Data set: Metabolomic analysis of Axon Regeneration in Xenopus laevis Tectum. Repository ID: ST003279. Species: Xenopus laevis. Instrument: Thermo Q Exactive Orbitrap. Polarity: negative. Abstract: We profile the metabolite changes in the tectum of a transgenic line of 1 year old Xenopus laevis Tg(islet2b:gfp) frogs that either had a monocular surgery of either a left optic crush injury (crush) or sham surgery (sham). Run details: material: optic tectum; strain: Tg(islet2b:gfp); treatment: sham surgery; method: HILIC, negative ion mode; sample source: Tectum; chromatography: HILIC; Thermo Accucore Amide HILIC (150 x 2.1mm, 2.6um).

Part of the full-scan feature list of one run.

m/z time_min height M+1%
188.933 0.73 4.5e3 -
232.764 0.73 4.2e3 -
268.061 0.73 3.2e3 -
112.973 0.73 2.0e3 -
252.014 0.73 1.8e3 -
439.685 0.74 3.9e4 -
157.872 0.74 3.7e4 -
170.870 0.74 3.4e4 -
186.103 0.74 2.8e4 -
219.097 0.74 2.5e4 -
443.679 0.74 2.4e4 -
142.896 0.74 1.8e4 -
437.688 0.74 1.7e4 -
186.001 0.74 1.6e4 -
182.896 0.74 1.3e4 -
196.947 0.74 1.1e4 -
178.815 0.74 1.1e4 -
445.676 0.74 8.9e3 -
192.928 0.74 7.9e3 -
181.837 0.74 7.2e3 -
87.002 0.74 6.9e3 -
238.858 0.74 3.4e3 -
87.729 0.74 1.8e3 -
116.927 0.76 3.9e4 -
135.970 0.76 2.4e4 -
316.948 0.76 2.1e4 -
218.817 0.76 1.9e4 -
220.814 0.76 1.8e4 -
264.935 0.76 1.6e4 -
235.926 0.76 1.3e4 -
115.920 0.76 1.0e4 -
172.083 0.76 9.5e3 -
265.851 0.76 8.4e3 -
225.897 0.76 8.3e3 -
260.099 0.76 6.3e3 -
173.926 0.76 6.3e3 -
256.822 0.76 5.8e3 -
174.864 0.76 4.5e3 -
172.871 0.76 3.7e3 -
194.103 0.76 3.4e3 -
168.875 0.76 3.3e3 -
130.957 0.76 3.3e3 -
114.933 0.76 2.7e3 -
280.909 0.76 2.7e3 -
297.153 0.76 2.7e3 -
306.920 0.76 2.5e3 -
197.820 0.76 2.2e3 -
116.003 0.76 2.0e3 -
131.035 0.76 1.5e3 -
506.708 0.78 8.7e3 -
87.729 0.78 2.4e3 -
187.861 0.80 3.8e4 -
413.650 0.80 1.5e4 -
411.653 0.80 1.3e4 -
504.712 0.80 9.5e3 -
332.922 0.80 8.9e3 -
253.827 0.80 6.2e3 -
311.169 0.80 6.1e3 -
339.200 0.80 5.9e3 -
508.705 0.80 5.6e3 -
452.924 0.80 5.1e3 -
238.932 0.80 5.1e3 -
409.656 0.80 4.8e3 -
502.715 0.80 4.8e3 -
117.928 0.80 4.7e3 -
417.644 0.80 4.4e3 -
146.965 0.80 3.3e3 -
400.910 0.80 3.2e3 -
87.732 0.80 3.0e3 -
154.923 0.80 2.8e3 -
456.674 0.80 2.3e3 -
145.941 0.80 2.2e3 -
172.941 0.80 1.7e3 -
259.816 0.81 3.9e4 -
148.007 0.81 3.5e4 -
180.899 0.81 3.4e4 -
189.931 0.81 1.7e4 -
203.844 0.81 1.6e4 -
199.800 0.81 1.6e4 -
163.846 0.81 1.4e4 -
161.849 0.81 1.3e4 -
179.902 0.81 1.1e4 -
415.647 0.81 1.1e4 -
169.873 0.81 1.1e4 -
91.005 0.81 1.1e4 -
177.844 0.81 1.0e4 -
178.880 0.81 9.7e3 -
239.760 0.81 9.6e3 -
159.844 0.81 9.1e3 -
384.936 0.81 8.8e3 -
179.841 0.81 8.2e3 -
211.831 0.81 8.1e3 -
92.927 0.81 7.8e3 -
126.880 0.81 7.5e3 -
104.953 0.81 7.2e3 -
221.903 0.81 7.2e3 -
134.894 0.81 6.8e3 -
118.930 0.81 6.7e3 -
157.862 0.81 6.4e3 -
208.837 0.81 6.3e3 -
